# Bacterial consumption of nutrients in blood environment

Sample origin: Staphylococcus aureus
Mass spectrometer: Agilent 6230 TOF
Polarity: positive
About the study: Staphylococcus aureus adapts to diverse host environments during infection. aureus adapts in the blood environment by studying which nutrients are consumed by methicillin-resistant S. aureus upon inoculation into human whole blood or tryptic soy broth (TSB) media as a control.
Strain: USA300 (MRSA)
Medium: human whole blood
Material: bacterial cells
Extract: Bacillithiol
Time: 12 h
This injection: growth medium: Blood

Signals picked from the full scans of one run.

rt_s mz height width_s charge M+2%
709 347.118 1.2e4 5 - -
709 195.125 9.7e3 48 - -
709 263.180 7.8e3 10 - -
710 499.235 2.6e4 4 - -
710 823.313 9.3e3 71 - -
710 541.264 9.1e3 11 - -
710 218.093 8.6e3 9 - -
711 135.105 3.4e4 13 - -
711 345.157 3.1e4 6 - -
711 323.175 1.9e4 7 - -
711 361.131 1.6e4 4 - -
711 541.270 8.4e3 11 - -
711 231.140 8.2e3 9 - -
712 513.248 3.0e4 6 - -
712 95.068 1.9e4 15 - -
712 681.326 1.6e4 5 - -
712 529.224 1.5e4 4 - -
712 517.255 1.1e4 181 - -
712 689.320 1.0e4 9 - -
712 789.366 8.1e3 30 - -
713 150.132 3.0e4 92 - -
713 520.256 1.8e4 6 2 -
713 612.282 1.1e4 4 - -
713 604.290 9.1e3 4 - -
713 881.371 8.5e3 18 - -
714 696.334 1.5e4 4 - -
714 722.370 1.1e4 11 - -
715 391.111 1.1e4 10 - -
715 296.129 1.0e4 11 - -
715 587.269 8.1e3 11 - -
715 275.050 7.9e3 9 - -
715 90.059 7.8e3 45 - -
716 205.158 1.6e4 9 - -
716 249.123 1.1e4 15 - -
716 355.286 1.0e4 9 - -
716 613.176 8.3e3 8 - -
716 931.410 8.2e3 7 - -
716 433.110 8.2e3 7 - -
716 211.121 7.9e3 10 - -
717 619.288 3.4e4 8 2 -
717 513.260 2.4e4 5 1 -
717 703.329 2.4e4 8 2 -
717 232.110 2.2e4 10 - -
717 505.277 2.1e4 8 2 -
717 427.160 1.5e4 13 - -
717 210.120 1.5e4 28 - -
717 353.144 1.4e4 10 - -
717 1047.482 1.4e4 9 1 -
717 244.116 1.3e4 9 - -
717 763.328 1.2e4 9 - -
717 779.360 1.2e4 4 - -
717 443.137 1.2e4 10 - -
717 231.606 9.8e3 9 - -
717 881.383 9.3e3 5 - -
717 377.175 9.3e3 12 - -
717 1041.445 9.3e3 111 - -
717 585.246 8.7e3 7 - -
717 964.471 8.6e3 167 1 -
717 921.443 8.0e3 48 - -
717 824.337 7.9e3 10 - -
717 705.297 7.9e3 9 - -
717 677.332 7.8e3 20 - -
718 543.231 4.9e4 9 1 15
718 337.188 4.4e4 9 1 -
718 375.145 4.2e4 12 - -
718 516.261 4.0e4 8 2 -
718 711.317 3.7e4 8 - -
718 611.295 3.0e4 8 2 -
718 535.246 3.0e4 8 2 -
718 863.424 2.9e4 8 1 -
718 524.254 2.4e4 7 2 -
718 499.241 2.1e4 8 1 -
718 879.400 2.0e4 9 1 -
718 608.309 2.0e4 13 2 -
718 186.072 1.9e4 10 - -
718 477.276 1.9e4 8 - -
718 56.051 1.9e4 11 - -
718 627.273 1.9e4 9 2 -
718 555.292 1.7e4 11 - -
718 787.370 1.6e4 6 2 -
718 187.074 1.6e4 5 - -
718 1031.507 1.6e4 8 1 -
718 527.759 1.5e4 7 - -
718 595.245 1.3e4 8 - -
718 695.841 1.2e4 7 - -
718 556.283 1.2e4 16 - -
718 532.241 1.1e4 6 - -
718 795.353 1.1e4 7 - -
718 487.224 1.1e4 11 - -
718 462.212 1.0e4 12 - -
718 700.318 9.9e3 9 - -
718 536.255 9.9e3 7 - -
718 399.248 9.7e3 31 - -
718 559.206 9.5e3 9 - -
718 871.410 9.2e3 6 1 -
718 495.248 9.0e3 12 - -
718 818.361 8.9e3 58 - -
718 779.882 8.8e3 4 - -
718 921.422 8.6e3 8 - -
718 648.272 8.6e3 6 - -
718 732.313 8.4e3 6 - -
718 667.342 8.4e3 6 - -
718 831.321 8.3e3 8 - -
718 564.239 8.0e3 5 - -
718 605.411 8.0e3 8 - -
718 502.264 7.8e3 6 - -
718 733.320 7.8e3 7 - -
718 711.818 7.8e3 6 - -
719 61.031 4.3e4 10 - -
719 550.797 1.9e4 13 - -
719 409.194 1.4e4 12 - -
719 721.869 1.3e4 12 - -
719 810.228 1.2e4 10 - -
719 223.033 1.2e4 11 - -
719 832.205 1.1e4 12 1 -
719 55.054 1.1e4 45 - -
719 264.196 8.8e3 24 - -
719 417.126 8.4e3 10 - -
721 211.118 1.3e4 9 - -
721 198.128 1.2e4 6 - -
721 378.204 9.2e3 6 - -
721 708.084 8.6e3 20 - -
721 551.785 7.7e3 8 - -
722 197.119 5.0e4 68 - -
722 192.079 3.6e4 6 - -
722 208.055 2.7e4 9 - -
722 332.569 2.6e4 14 2 -
722 162.146 2.0e4 77 - -
722 566.317 1.8e4 10 1 -
723 61.040 4.3e4 6 - -
723 278.217 2.4e4 117 - -
723 196.109 1.4e4 20 - -
723 322.194 1.4e4 44 - -
723 800.416 1.3e4 16 - -
723 424.290 1.2e4 43 - -
723 57.025 9.9e3 84 - -
723 195.122 9.3e3 20 - -
724 307.096 2.2e4 31 - -
724 399.312 1.9e4 162 - -
724 686.102 1.6e4 12 - -
724 311.143 1.4e4 19 - -
724 557.320 1.4e4 7 2 -
724 551.299 1.3e4 12 - -
724 424.294 1.2e4 12 - -
724 287.097 1.0e4 8 - -
724 158.971 9.9e3 10 - -
724 822.390 9.0e3 16 - -
724 505.192 8.9e3 58 - -
724 371.266 8.6e3 16 - -
725 143.122 4.6e4 31 - -
725 598.805 4.5e4 9 2 -
725 108.044 3.0e4 75 - -
725 422.308 2.1e4 11 - -
725 599.425 1.7e4 10 1 -
725 443.341 1.6e4 172 - -
725 250.183 1.5e4 31 - -
725 166.095 1.4e4 23 - -
725 406.335 1.1e4 24 - -
725 166.131 9.6e3 4 - -
725 838.367 8.3e3 6 - -
725 609.794 8.0e3 6 2 -
726 241.113 3.8e4 4 - -
726 189.058 2.9e4 44 - -
726 108.081 2.5e4 85 - -
726 266.161 1.9e4 7 - -
726 319.167 1.6e4 7 - -
726 295.211 1.4e4 88 - -
726 327.137 1.3e4 9 - -
726 430.252 1.1e4 235 - -
726 182.128 1.1e4 6 - -
726 267.120 1.0e4 9 - -
726 497.260 8.8e3 56 - -
726 429.319 8.3e3 8 - -
726 823.315 8.1e3 68 - -
726 385.296 7.9e3 21 - -
726 239.121 7.8e3 5 - -
726 487.363 7.7e3 53 - -
727 295.153 1.6e4 57 - -
727 827.384 1.4e4 8 2 -
727 380.562 1.2e4 13 - -
727 473.110 8.9e3 23 - -
727 494.258 7.9e3 7 - -
728 124.074 4.7e4 63 - -
728 109.525 3.9e4 6 - -
728 255.109 9.3e3 9 - -
728 223.157 9.2e3 10 - -
728 305.162 7.7e3 38 - -
729 182.990 4.7e4 5 - -
729 118.530 4.2e4 6 - -
729 82.998 4.0e4 10 - -
729 75.015 3.7e4 34 - -
729 224.018 3.2e4 9 - -
729 84.538 3.1e4 27 - -
729 74.034 2.6e4 27 - -
729 89.011 2.5e4 6 - -
729 141.962 2.2e4 8 - -
729 123.568 2.1e4 28 - -
729 118.032 1.9e4 6 - -
729 68.999 1.5e4 33 - -
729 97.519 1.4e4 5 - -
